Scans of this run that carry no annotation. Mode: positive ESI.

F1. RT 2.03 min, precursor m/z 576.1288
174.0230 330
192.0337 281
210.0427 280
218.0126 703
236.0231 999
254.0339 665
327.1029 414
345.1093 193
397.0717 819
415.0801 731

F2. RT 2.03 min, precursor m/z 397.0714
84.0816 75
144.0829 62
174.0232 516
192.0333 999
193.0357 94
210.0438 480
218.0128 268
228.0536 67
236.0226 233
254.0325 199

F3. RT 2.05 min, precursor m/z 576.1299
174.0224 397
192.0338 409
210.0451 326
218.0129 776
236.0234 946
254.0332 876
327.1012 474
397.0718 994
398.0756 268
415.0804 999

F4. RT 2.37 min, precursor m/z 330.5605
162.0548 999
163.0582 112
202.0173 144
208.0599 75
220.0278 87
238.0376 79
246.0072 232
264.0181 212
268.1905 75
282.0285 245

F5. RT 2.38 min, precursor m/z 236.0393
116.0489 148
134.0598 97
144.0460 159
146.0592 64
162.0548 999
163.0587 109
190.0505 107
202.0176 96
218.0069 58
220.0253 58

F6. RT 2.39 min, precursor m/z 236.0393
116.0484 131
134.0602 166
144.0449 216
146.0580 93
162.0551 999
163.0594 104
174.0227 114
175.0259 95
190.0477 86
220.0290 90

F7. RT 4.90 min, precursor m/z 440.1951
117.0337 89
145.0287 488
146.0322 53
149.0592 85
177.0549 999
178.0581 121
293.0815 70
307.0974 107
325.1075 171
351.0869 84

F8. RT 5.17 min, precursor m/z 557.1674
117.0342 44
145.0287 250
169.0495 221
177.0545 999
178.0583 115
188.1077 48
201.0461 40
279.0933 794
280.0960 163
555.3076 159

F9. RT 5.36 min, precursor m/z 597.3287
180.1021 677
181.1055 286
210.0917 445
238.0864 999
239.0899 177
256.0976 238
303.1700 236
304.1740 297
323.1760 373
351.1712 196

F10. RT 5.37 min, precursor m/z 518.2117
166.0860 215
168.1015 115
179.0943 158
214.0333 115
228.0477 453
393.1268 999
394.1302 306
395.1366 114
515.3342 190
516.3350 100

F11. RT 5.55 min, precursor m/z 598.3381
146.0603 31
162.0549 999
163.0583 101
180.1019 22
190.0501 430
191.0530 57
208.0606 596
209.0639 73
337.2517 22
355.2640 56

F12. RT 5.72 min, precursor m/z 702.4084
197.0776 38
229.1541 50
287.1754 98
315.1709 32
333.1811 999
334.1855 215
446.2656 50
474.2586 121
475.2653 35
587.3446 50

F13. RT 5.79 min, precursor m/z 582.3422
128.0492 32
146.0600 999
147.0630 82
162.0547 29
174.0551 594
175.0575 47
192.0654 683
193.0693 76
337.2520 32
355.2626 62

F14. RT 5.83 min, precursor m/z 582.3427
146.0598 999
147.0627 130
162.0557 162
174.0550 573
175.0593 80
190.0503 69
192.0654 690
193.0680 73
208.0633 113
355.2615 120

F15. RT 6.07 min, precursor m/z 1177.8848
339.2687 64
357.2791 999
358.2823 262
359.2856 34
375.2893 171
376.2929 45
767.5809 24
785.5918 118
786.5950 62

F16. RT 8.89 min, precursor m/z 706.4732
123.0416 999
133.0856 991
137.0557 766
177.1126 662
181.0832 639
195.1001 811
197.0775 923
211.0935 785
255.1182 723
329.1548 597

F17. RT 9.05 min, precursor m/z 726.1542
89.0587 942
117.0901 874
123.0415 942
133.0848 993
137.0566 845
181.0831 726
197.0766 725
209.0779 954
223.0904 697
237.1106 999

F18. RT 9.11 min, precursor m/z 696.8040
123.0405 999
133.0852 678
181.0825 588
197.0794 684
211.0930 612
237.1089 658
267.1150 489
309.1664 606
325.1607 504
329.1531 509

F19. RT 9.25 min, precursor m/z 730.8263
89.0599 641
117.0894 539
123.0412 804
133.0854 999
181.0835 611
197.0771 740
237.1084 581
255.1201 665
329.1534 537
554.5118 854

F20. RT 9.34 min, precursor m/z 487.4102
123.0412 154
123.0815 121
137.0574 84
181.0823 81
195.0970 54
197.0783 88
209.0779 100
255.1162 45
485.3943 134
487.4105 999

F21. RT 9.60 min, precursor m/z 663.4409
123.0407 314
137.0571 191
181.0824 197
193.0809 154
195.0999 160
197.0782 146
209.0778 200
255.1178 137
329.1538 205
663.4376 999

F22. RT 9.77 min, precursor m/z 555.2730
123.0404 999
137.0570 513
181.0818 759
193.0840 338
195.0975 472
197.0775 373
237.1081 494
251.1224 361
552.6308 376
553.2900 432

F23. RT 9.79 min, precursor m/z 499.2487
123.0406 999
137.0573 416
181.0818 738
193.0817 383
195.0963 392
197.0791 355
223.0930 347
237.1073 557
255.1186 416
295.1510 339

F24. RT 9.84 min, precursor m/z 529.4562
123.0410 95
137.0560 44
181.0838 40
193.0833 60
197.0779 37
209.0760 53
255.1160 38
267.1187 32
527.4392 176
529.4556 999

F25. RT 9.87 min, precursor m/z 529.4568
123.0410 128
181.0833 72
193.0818 64
195.0992 60
197.0764 77
209.0776 95
255.1189 72
527.3907 60
527.4405 148
529.4547 999

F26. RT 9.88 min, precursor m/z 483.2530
121.0615 408
123.0402 999
137.0551 450
181.0825 639
193.0839 333
195.0971 339
209.0764 354
223.0933 462
237.1093 583
267.1182 341

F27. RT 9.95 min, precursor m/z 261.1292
97.0637 48
261.1293 999

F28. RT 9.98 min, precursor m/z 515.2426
123.0404 999
137.0567 442
181.0824 561
183.0618 344
193.0825 356
195.0978 330
197.0775 751
237.1054 384
253.1047 268
255.1192 437

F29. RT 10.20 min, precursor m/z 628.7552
123.0402 128
137.0564 71
181.0816 78
195.0995 71
197.0765 86
209.0773 73
253.1018 60
255.1181 76
329.1556 98
628.7537 999

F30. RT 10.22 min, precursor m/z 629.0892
123.0409 197
137.0557 64
181.0825 76
197.0784 109
209.0777 66
237.1106 64
255.1211 89
329.1547 107
627.5280 160
629.0891 999

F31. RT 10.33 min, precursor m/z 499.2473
123.0402 999
137.0557 519
181.0821 873
195.0980 641
197.0786 712
237.1092 450
253.1007 425
255.1193 590
295.1500 483
499.2512 417

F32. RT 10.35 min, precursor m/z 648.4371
123.0416 77
137.0567 40
181.0816 47
195.0984 48
197.0760 63
209.0772 38
255.1195 54
329.1541 88
467.3032 51
648.4360 999

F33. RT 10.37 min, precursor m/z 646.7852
123.0413 897
137.0567 479
181.0808 419
193.0826 386
197.0765 566
255.1190 537
329.1560 999
341.1570 483
447.2904 410
563.3757 484

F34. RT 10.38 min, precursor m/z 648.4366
123.0403 68
137.0562 49
181.0825 43
255.1170 47
329.1547 67
380.2436 42
447.2891 53
505.3312 49
645.5390 45
648.4359 999

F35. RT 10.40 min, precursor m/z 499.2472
123.0408 999
137.0569 412
181.0826 601
195.0972 363
197.0763 312
209.0767 257
223.0922 234
237.1079 455
253.1040 230
253.1393 218

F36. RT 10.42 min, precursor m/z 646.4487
123.0409 844
137.0571 467
195.0989 424
197.0770 432
209.0775 498
255.1195 543
329.1539 999
389.2481 489
621.4174 492
643.5175 552

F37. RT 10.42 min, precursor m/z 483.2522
123.0408 999
137.0554 363
181.0822 706
193.0816 337
195.0963 318
209.0760 384
223.0923 459
235.1271 316
237.1079 572
481.2466 320

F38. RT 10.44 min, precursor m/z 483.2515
123.0409 999
181.0829 482
195.0982 523
197.0767 344
209.0780 530
223.0921 433
235.1277 330
237.1079 607
481.2429 331
481.2686 365

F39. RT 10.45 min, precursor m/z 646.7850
123.0406 676
137.0545 408
181.0826 426
193.0826 299
195.0988 338
197.0781 343
255.1181 388
329.1556 999
341.1557 313
643.5251 371

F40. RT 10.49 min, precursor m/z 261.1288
91.0535 37
113.0566 43
119.0843 43
149.0965 36
259.1151 71
261.1284 999

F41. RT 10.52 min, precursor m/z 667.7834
123.0411 133
137.0580 74
181.0827 122
195.0978 64
197.0768 78
209.0774 59
237.1073 68
255.1182 94
329.1512 67
667.7833 999

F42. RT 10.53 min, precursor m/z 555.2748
123.0410 999
181.0819 707
193.0840 388
195.0980 374
197.0767 441
209.0770 473
235.1301 450
237.1093 452
255.1201 415
311.1443 409

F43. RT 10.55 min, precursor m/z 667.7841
123.0412 73
181.0817 36
255.1178 30
380.2460 42
409.2659 40
438.2874 31
447.2886 32
496.3310 34
621.4154 37
667.7838 999

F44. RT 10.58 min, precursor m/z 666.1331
123.0412 999
197.0778 529
329.1528 471
389.2465 783
409.2639 674
438.2858 771
447.2918 789
467.3029 741
505.3307 743
621.4175 646

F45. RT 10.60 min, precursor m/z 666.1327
123.0407 827
197.0767 524
329.1568 580
380.2421 469
389.2488 617
409.2638 517
438.2861 700
447.2909 999
496.3246 576
563.3716 561

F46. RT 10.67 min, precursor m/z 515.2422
123.0409 999
137.0567 483
181.0821 489
193.0829 237
195.0966 383
197.0770 432
209.0759 385
237.1085 495
255.1180 364
513.2615 309

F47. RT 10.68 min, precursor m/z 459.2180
123.0408 999
137.0562 351
165.0509 208
181.0822 458
183.0607 352
195.0982 206
197.0771 549
209.0763 231
255.1197 481
457.3499 214

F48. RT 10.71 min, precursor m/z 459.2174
123.0411 999
137.0558 514
183.0607 406
193.0815 374
195.0988 349
197.0783 497
237.1085 307
255.1188 628
269.1343 332
329.1566 285

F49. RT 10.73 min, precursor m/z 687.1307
123.0405 97
137.0570 54
197.0764 44
209.0783 46
237.1096 64
255.1192 51
329.1555 74
685.4296 66
685.5699 60
687.1307 999

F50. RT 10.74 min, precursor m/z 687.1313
123.0406 75
181.0825 57
197.0764 44
237.1098 41
329.1540 60
438.2835 44
467.3053 40
685.4285 43
685.5654 52
687.1302 999

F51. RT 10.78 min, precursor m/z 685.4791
123.0408 999
137.0555 584
255.1202 593
329.1547 723
389.2474 653
409.2624 746
438.2856 973
447.2909 597
467.3021 836
679.4548 627

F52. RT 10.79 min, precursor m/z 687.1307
123.0412 25
255.1198 27
329.1548 29
389.2483 25
409.2632 29
438.2849 30
447.2904 26
496.3252 24
685.4330 31
687.1304 999

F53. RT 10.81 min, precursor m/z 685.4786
123.0406 794
329.1546 659
409.2645 760
438.2850 999
447.2894 708
467.3049 747
505.3323 634
563.3731 593
621.4164 689
679.4581 763

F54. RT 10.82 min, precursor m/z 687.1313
123.0408 30
329.1547 26
380.2432 23
409.2648 34
438.2841 35
447.2906 27
467.3045 28
679.4538 29
685.4383 28
687.1312 999

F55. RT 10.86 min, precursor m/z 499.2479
123.0408 999
137.0576 408
179.0671 310
181.0831 672
195.0979 433
197.0766 418
223.0941 340
235.1305 303
237.1081 403
255.1185 353

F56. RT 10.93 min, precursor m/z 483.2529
123.0408 999
181.0825 726
193.0828 435
195.0984 387
209.0782 535
223.0926 442
235.1288 408
237.1083 679
293.1353 359
481.2359 385

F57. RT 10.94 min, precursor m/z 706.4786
123.0409 69
181.0820 61
197.0769 52
209.0777 45
223.0938 45
255.1187 58
329.1538 75
403.1907 47
409.2582 39
706.4789 999

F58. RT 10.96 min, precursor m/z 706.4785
123.0407 37
329.1561 48
385.1822 32
389.2489 31
409.2623 29
438.2856 48
447.2912 31
467.3066 29
496.3253 41
706.4790 999

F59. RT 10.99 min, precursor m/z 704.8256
123.0413 651
197.0765 580
329.1556 801
389.2487 786
409.2652 746
438.2831 790
447.2903 999
467.3058 643
505.3284 541
525.3443 622

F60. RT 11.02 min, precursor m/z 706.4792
123.0408 22
380.2422 22
409.2628 32
438.2857 33
447.2897 26
467.3074 26
496.3291 23
505.3321 20
679.4601 22
706.4781 999

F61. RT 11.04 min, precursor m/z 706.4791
329.1555 19
389.2526 23
409.2651 30
438.2845 38
447.2925 25
467.3076 30
496.3254 24
563.3729 21
621.4143 19
706.4788 999

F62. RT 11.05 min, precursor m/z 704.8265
329.1542 941
389.2487 712
409.2657 659
438.2820 729
447.2909 999
467.3040 778
496.3263 659
505.3316 614
525.3467 638
563.3718 743

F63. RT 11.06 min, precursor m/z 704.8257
123.0404 685
329.1554 820
380.2432 673
409.2613 621
438.2851 999
447.2907 771
467.3072 710
496.3281 713
621.4122 651
679.4553 610

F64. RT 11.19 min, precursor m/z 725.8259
123.0408 44
137.0555 31
181.0828 33
197.0781 32
409.2633 32
438.2845 36
467.3080 35
685.4312 113
686.4382 48
725.8254 999

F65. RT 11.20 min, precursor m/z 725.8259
123.0402 45
137.0557 25
197.0777 27
237.1085 25
409.2633 31
438.2882 37
496.3255 34
685.4316 72
686.4342 38
725.8265 999

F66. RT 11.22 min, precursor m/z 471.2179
123.0409 999
137.0575 360
179.0688 251
181.0812 437
193.0814 331
197.0778 312
209.0778 580
255.1190 329
267.1204 515
281.1348 277

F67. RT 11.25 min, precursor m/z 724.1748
123.0407 493
389.2501 402
409.2682 519
438.2840 593
447.2887 419
467.3040 714
496.3259 452
505.3307 456
679.4549 417
685.4374 999

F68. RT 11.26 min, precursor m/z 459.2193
123.0407 999
137.0567 624
181.0837 460
183.0619 523
197.0763 452
209.0767 305
255.1194 669
269.1347 399
329.1538 412
457.3400 346

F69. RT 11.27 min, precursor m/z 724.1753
123.0411 563
389.2517 580
409.2635 679
438.2869 616
447.2912 694
467.3070 694
505.3354 567
525.3495 699
679.4562 627
685.4324 999

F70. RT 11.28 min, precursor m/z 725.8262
123.0407 20
380.2445 27
409.2656 30
438.2873 24
447.2895 25
467.3084 32
496.3245 22
679.4626 23
685.4304 42
725.8260 999

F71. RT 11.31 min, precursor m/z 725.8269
117.0902 20
123.0414 29
409.2634 31
438.2874 27
447.2904 23
496.3273 24
525.3514 22
679.4562 21
685.4347 31
725.8266 999

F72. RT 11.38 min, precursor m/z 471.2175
123.0410 999
137.0565 264
181.0811 442
193.0840 339
197.0764 276
209.0776 592
223.0933 230
237.1070 262
255.1194 411
281.1346 248

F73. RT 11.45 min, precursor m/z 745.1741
123.0404 50
137.0561 27
197.0780 53
209.0775 29
255.1174 33
329.1553 31
438.2893 31
467.3056 38
496.3262 29
745.1723 999

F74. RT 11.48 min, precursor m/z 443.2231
123.0408 999
137.0567 270
181.0835 477
183.0612 303
195.0981 360
197.0798 325
209.0773 379
237.1076 451
237.1448 276
255.1208 606

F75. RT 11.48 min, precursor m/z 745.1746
123.0416 28
197.0781 26
255.1191 28
385.1849 25
409.2662 36
438.2813 22
467.3043 30
525.3522 27
737.4990 22
745.1735 999

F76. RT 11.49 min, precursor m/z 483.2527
123.0415 999
137.0557 448
179.0666 395
181.0828 745
195.0988 384
223.0936 379
235.1300 402
237.1099 585
255.1187 395
295.1499 411

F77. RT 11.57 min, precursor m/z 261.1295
189.0917 51
261.1291 999

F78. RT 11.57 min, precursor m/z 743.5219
123.0411 848
137.0564 807
181.0848 902
255.1182 791
380.2441 999
438.2849 980
447.2891 831
467.3062 977
496.3287 782
737.4982 842

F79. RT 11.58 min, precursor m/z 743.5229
123.0419 647
137.0571 583
197.0788 541
389.2487 592
409.2669 807
438.2854 999
467.3082 588
496.3268 588
525.3473 625
737.4969 538

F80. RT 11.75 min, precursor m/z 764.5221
123.0414 34
197.0782 31
255.1187 30
329.1537 30
409.2623 30
438.2839 27
496.3299 24
525.3484 30
554.3676 25
764.5220 999

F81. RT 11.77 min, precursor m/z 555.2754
123.0412 999
137.0574 354
181.0830 714
193.0849 361
195.0983 321
197.0774 490
209.0784 406
237.1082 424
295.1498 331
553.2900 332

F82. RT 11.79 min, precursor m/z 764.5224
137.0558 19
255.1200 22
380.2435 20
409.2675 30
438.2867 25
467.3087 25
496.3294 27
525.3447 22
737.4965 20
764.5223 999

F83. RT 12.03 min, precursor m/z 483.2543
123.0406 999
137.0569 440
179.0685 531
181.0821 552
193.0829 407
237.1088 528
295.1519 525
481.2440 517
481.2724 392
483.2546 440

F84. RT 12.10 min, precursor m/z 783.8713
123.0403 41
137.0568 39
181.0828 25
193.0826 27
197.0788 32
403.1911 26
496.3282 32
525.3534 27
781.4069 30
783.8696 999

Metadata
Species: Mus musculus
Acquired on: maXis
Preparation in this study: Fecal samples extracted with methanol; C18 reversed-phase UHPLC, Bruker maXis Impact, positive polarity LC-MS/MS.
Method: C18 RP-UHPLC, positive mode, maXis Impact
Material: feces
Extract: methanol
Dataset: SEED Mouse Fecal
